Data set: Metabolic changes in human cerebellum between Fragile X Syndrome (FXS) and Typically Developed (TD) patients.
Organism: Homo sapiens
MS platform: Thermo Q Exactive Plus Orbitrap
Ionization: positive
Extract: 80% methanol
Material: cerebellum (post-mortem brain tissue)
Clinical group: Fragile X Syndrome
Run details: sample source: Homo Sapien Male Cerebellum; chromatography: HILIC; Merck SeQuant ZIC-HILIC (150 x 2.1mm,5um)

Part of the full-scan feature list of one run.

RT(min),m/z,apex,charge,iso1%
9.06,212.085,6.5e4,-,-
9.06,251.939,4.5e4,-,-
9.06,192.033,4.4e4,-,-
9.06,271.103,3.3e4,-,-
9.06,297.049,3.1e4,-,-
9.06,133.101,2.9e4,-,-
9.06,212.109,2.7e4,-,-
9.06,193.122,2.4e4,-,-
9.08,285.093,3.6e4,-,-
9.08,169.058,2.3e4,-,-
9.08,96.064,2.1e4,-,-
9.08,294.227,1.7e4,-,-
9.11,275.052,1.7e5,-,-
9.11,302.063,4.6e4,-,-
9.11,297.034,4.6e4,-,-
9.11,388.181,4.5e4,-,-
9.11,212.081,3.2e4,-,-
9.11,288.979,2.5e4,-,-
9.11,228.037,2.4e4,-,-
9.11,143.082,2.3e4,-,-
9.11,100.040,2.1e4,-,-
9.11,219.174,2.0e4,-,-
9.13,428.036,1.8e5,-,-
9.13,284.053,7.3e4,-,-
9.13,124.087,4.7e4,-,-
9.13,450.019,3.6e4,-,-
9.13,249.108,2.8e4,-,-
9.13,174.007,2.0e4,-,-
9.13,139.087,1.7e4,-,-
9.15,127.123,8.8e4,-,-
9.15,289.976,4.3e4,-,-
9.15,89.060,3.3e4,-,-
9.15,122.007,3.0e4,-,-
9.15,107.049,2.8e4,-,-
9.15,89.073,2.5e4,-,-
9.15,387.197,2.5e4,-,-
9.18,126.103,4.8e4,-,-
9.18,275.135,4.7e4,-,-
9.18,134.081,4.6e4,-,-
9.18,235.092,4.3e4,-,-
9.18,324.045,3.2e4,-,-
9.18,511.097,3.1e4,-,-
9.18,82.014,2.9e4,-,-
9.18,73.077,2.9e4,-,-
9.18,239.106,2.6e4,-,-
9.18,254.111,2.1e4,-,-
9.18,162.113,1.9e4,-,-
9.20,215.103,4.1e4,-,-
9.20,150.991,3.5e4,-,-
9.20,180.902,3.0e4,-,-
9.20,263.053,3.0e4,-,-
9.20,252.144,2.2e4,-,-
9.23,222.962,5.6e4,-,-
9.23,298.101,4.1e4,-,-
9.23,278.898,3.4e4,-,-
9.23,257.007,2.8e4,-,-
9.23,155.920,2.4e4,-,-
9.23,186.196,2.3e4,-,-
9.23,199.011,1.7e4,-,-
9.23,157.984,1.6e4,-,-
9.25,154.923,2.9e4,-,-
9.25,112.051,2.8e4,-,-
9.25,285.200,2.6e4,-,-
9.25,561.474,1.9e4,-,-
9.28,245.113,1.8e5,-,-
9.28,180.138,2.6e4,-,-
9.28,132.089,2.2e4,-,-
9.28,212.212,2.0e4,-,-
9.30,608.089,5.3e4,-,-
9.30,708.513,4.7e4,1,52
9.30,256.916,4.6e4,-,-
9.30,282.035,4.2e4,-,-
9.30,204.087,3.7e4,-,-
9.30,234.185,3.2e4,-,-
9.30,630.070,2.6e4,-,-
9.30,220.894,2.4e4,-,-
9.30,145.170,1.9e4,-,-
9.30,196.145,1.9e4,-,-
9.33,260.053,1.6e5,-,-
9.33,159.149,8.9e4,-,-
9.33,124.041,5.0e4,-,-
9.33,162.907,4.5e4,-,-
9.33,137.946,3.7e4,-,-
9.33,78.956,3.1e4,-,-
9.33,154.913,3.0e4,-,-
9.33,136.912,2.6e4,-,-
9.33,307.948,2.5e4,-,-
9.33,221.074,2.3e4,-,-
9.33,249.929,2.2e4,-,-
9.33,149.096,2.1e4,-,-
9.33,181.122,2.1e4,-,-
9.33,124.059,1.9e4,-,-
9.33,143.040,1.7e4,-,-
9.35,144.927,1.0e5,-,-
9.35,262.103,4.5e4,-,-
9.35,160.901,3.4e4,-,-
9.35,224.958,2.9e4,-,-
9.35,420.332,2.6e4,-,-
9.35,144.066,2.5e4,-,-
9.35,253.023,2.3e4,-,-
9.35,308.007,2.2e4,-,-
9.35,610.184,1.8e4,-,-
9.35,272.222,1.5e4,-,-
9.37,201.976,3.8e4,-,-
9.37,134.118,3.4e4,-,-
9.37,184.889,3.1e4,-,-
9.37,309.041,2.8e4,-,-
9.37,265.104,2.7e4,-,-
9.37,160.181,2.7e4,-,-
9.37,255.064,2.6e4,-,-
9.37,87.056,2.6e4,-,-
9.37,169.097,2.2e4,-,-
9.40,128.954,1.8e5,-,-
9.40,248.931,4.9e4,-,-
9.40,250.927,4.8e4,-,-
9.40,88.074,3.7e4,-,-
9.40,214.981,3.0e4,-,-
9.40,119.957,2.8e4,-,-
9.40,709.490,2.8e4,-,-
9.40,300.906,2.5e4,-,-
9.40,192.138,2.1e4,-,-
9.40,141.051,2.1e4,-,-
9.40,290.269,1.6e4,-,-
9.42,212.087,1.2e5,-,-
9.42,262.151,6.2e4,-,-
9.42,88.079,4.5e4,-,-
9.42,284.995,2.9e4,-,-
9.42,663.453,2.8e4,-,-
9.42,577.413,2.8e4,-,-
9.42,132.991,2.8e4,-,-
9.42,167.154,2.7e4,-,-
9.42,136.087,2.2e4,-,-
9.42,226.994,2.1e4,-,-
9.42,437.345,1.9e4,-,-
9.45,337.977,6.7e4,-,-
9.45,298.947,3.1e4,-,-
9.45,339.973,2.7e4,-,-
9.45,285.021,2.7e4,-,-
9.45,171.100,2.5e4,-,-
9.45,129.139,1.9e4,-,-
9.47,263.013,1.0e5,-,-
9.47,191.066,6.3e4,-,-
9.47,296.951,6.1e4,-,-
9.47,277.139,3.0e4,-,-
9.47,156.150,2.2e4,-,-
9.47,136.112,2.1e4,-,-
9.47,213.123,2.0e4,-,-
9.47,126.078,1.5e4,-,-
9.50,239.970,4.4e4,-,-
9.50,158.992,3.3e4,-,-
9.50,303.178,2.9e4,-,-
9.50,353.114,2.6e4,-,-
9.50,238.936,2.4e4,-,-
9.50,211.169,1.8e4,-,-
9.52,238.973,1.4e5,-,-
9.52,234.145,7.3e4,-,-
9.52,231.098,5.5e4,-,-
9.52,191.139,3.8e4,-,-
9.52,223.946,3.1e4,-,-
9.52,281.994,3.1e4,-,-
9.52,157.097,2.7e4,-,-
9.52,166.065,2.6e4,-,-
9.52,223.941,2.5e4,-,-
9.52,338.898,2.4e4,-,-
9.52,230.911,2.3e4,-,-
9.52,160.116,2.2e4,-,-
9.54,185.990,1.6e5,-,-
9.54,283.045,1.0e5,-,-
9.54,279.999,8.1e4,-,-
9.54,305.027,7.2e4,-,-
9.54,201.964,7.1e4,-,-
9.54,179.982,6.1e4,-,-
9.54,240.968,5.9e4,-,-
9.54,252.048,5.6e4,-,-
9.54,207.972,5.4e4,-,-
9.54,120.966,5.2e4,-,-
9.54,327.009,4.5e4,-,-
9.54,205.035,3.7e4,-,-
9.54,220.004,3.2e4,-,-
9.54,285.915,3.2e4,-,-
9.54,360.947,3.1e4,-,-
9.54,262.950,2.7e4,-,-
9.54,353.207,2.4e4,-,-
9.54,223.096,2.0e4,-,-
9.54,208.133,1.9e4,-,-
9.54,255.195,1.9e4,-,-
9.57,260.954,7.3e4,-,-
9.57,259.920,3.7e4,-,-
9.57,238.963,3.5e4,-,-
9.57,152.107,2.2e4,-,-
9.59,124.087,4.2e4,-,-
9.59,170.129,2.4e4,-,-
9.62,140.082,4.7e4,-,-
9.62,143.118,3.5e4,-,-
9.62,380.095,3.0e4,-,-
9.62,183.149,2.6e4,-,-
9.62,399.250,2.6e4,-,-
9.62,196.145,1.7e4,-,-
9.64,161.128,1.0e5,-,-
9.64,308.000,3.4e4,-,-
